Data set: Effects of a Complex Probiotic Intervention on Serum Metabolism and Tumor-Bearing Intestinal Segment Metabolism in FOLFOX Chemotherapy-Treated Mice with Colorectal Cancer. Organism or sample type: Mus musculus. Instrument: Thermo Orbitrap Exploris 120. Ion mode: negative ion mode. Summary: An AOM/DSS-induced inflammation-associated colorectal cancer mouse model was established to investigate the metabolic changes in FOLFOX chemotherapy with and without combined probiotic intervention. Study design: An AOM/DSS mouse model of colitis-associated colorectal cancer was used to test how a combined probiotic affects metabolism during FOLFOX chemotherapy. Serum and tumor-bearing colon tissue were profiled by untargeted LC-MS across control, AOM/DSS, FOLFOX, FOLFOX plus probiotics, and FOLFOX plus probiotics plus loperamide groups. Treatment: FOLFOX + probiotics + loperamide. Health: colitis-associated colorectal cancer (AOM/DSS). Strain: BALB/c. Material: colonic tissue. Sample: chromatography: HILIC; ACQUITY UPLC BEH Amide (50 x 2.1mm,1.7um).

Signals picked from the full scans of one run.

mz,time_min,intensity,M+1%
470.274,0.72,7.1e5,27
793.533,0.72,6.3e5,63
325.183,0.72,6.1e5,-
239.128,0.72,5.5e5,-
795.545,0.72,4.6e5,50
688.489,0.72,4.0e5,47
934.565,0.72,3.5e5,-
700.331,0.72,3.1e5,-
455.263,0.72,2.8e5,-
416.154,0.72,2.8e5,-
103.035,0.72,2.8e5,-
133.050,0.72,2.7e5,-
347.278,0.72,2.6e5,-
373.294,0.72,2.6e5,-
846.573,0.72,2.5e5,-
518.273,0.72,2.3e5,-
471.258,0.72,2.3e5,-
310.282,0.72,2.2e5,-
698.313,0.72,2.1e5,-
327.217,0.72,1.9e5,-
302.061,0.72,1.9e5,-
301.216,0.72,1.8e5,-
229.012,0.72,1.7e5,-
229.143,0.72,1.7e5,-
474.305,0.72,1.7e5,-
279.079,0.72,1.6e5,-
990.589,0.72,1.5e5,-
497.287,0.73,1.4e6,-
329.232,0.73,1.3e6,22
135.044,0.73,6.1e5,-
947.597,0.73,5.8e5,-
446.274,0.73,4.5e5,-
494.271,0.73,3.9e5,-
112.003,0.73,3.6e5,-
148.033,0.73,2.8e5,-
296.991,0.73,2.6e5,-
392.227,0.73,2.5e5,-
338.053,0.73,2.4e5,-
908.546,0.73,2.4e5,-
267.159,0.73,2.2e5,-
667.319,0.73,2.1e5,-
113.991,0.73,1.8e5,-
293.050,0.73,1.7e5,-
417.139,0.73,1.6e5,-
433.217,0.74,1.4e6,22
118.014,0.74,1.4e6,-
764.542,0.74,8.3e5,-
122.979,0.74,4.9e5,-
949.611,0.74,4.8e5,55
320.097,0.74,3.8e5,-
363.066,0.74,3.5e5,-
473.273,0.74,3.4e5,-
326.087,0.74,3.3e5,-
904.557,0.74,2.7e5,-
114.936,0.74,2.7e5,-
280.038,0.74,2.6e5,-
305.170,0.74,2.3e5,-
495.274,0.74,2.3e5,-
154.014,0.74,1.9e5,-
484.216,0.74,1.7e5,-
975.626,0.74,1.7e5,-
175.097,0.74,1.6e5,-
74.024,0.74,1.6e5,-
453.247,0.74,1.6e5,-
895.559,0.74,1.5e5,-
341.010,0.74,1.4e5,-
94.980,0.75,1.6e6,-
250.056,0.75,1.2e6,-
91.055,0.75,1.0e6,-
416.191,0.75,7.1e5,-
701.311,0.75,5.6e5,-
434.201,0.75,5.0e5,-
227.014,0.75,4.7e5,-
930.574,0.75,4.4e5,-
314.017,0.75,4.4e5,-
699.296,0.75,4.0e5,-
346.040,0.75,3.6e5,-
921.582,0.75,2.9e5,82
923.593,0.75,2.5e5,61
280.066,0.75,2.2e5,-
971.596,0.75,1.8e5,-
973.609,0.75,1.5e5,-
145.014,0.76,1.2e6,-
87.045,0.76,1.1e6,-
172.024,0.76,7.4e5,-
249.062,0.76,4.7e5,-
906.533,0.76,4.5e5,-
321.081,0.76,3.1e5,-
287.006,0.76,2.5e5,-
354.081,0.76,2.4e5,-
295.030,0.76,2.2e5,-
80.965,0.76,2.1e5,-
190.044,0.76,1.9e5,-
289.066,0.76,1.6e5,-
179.055,0.76,1.5e5,-
481.255,0.77,1.0e6,-
130.014,0.77,9.8e5,-
211.133,0.77,7.9e5,-
162.040,0.77,5.7e5,-
128.035,0.77,3.7e5,-
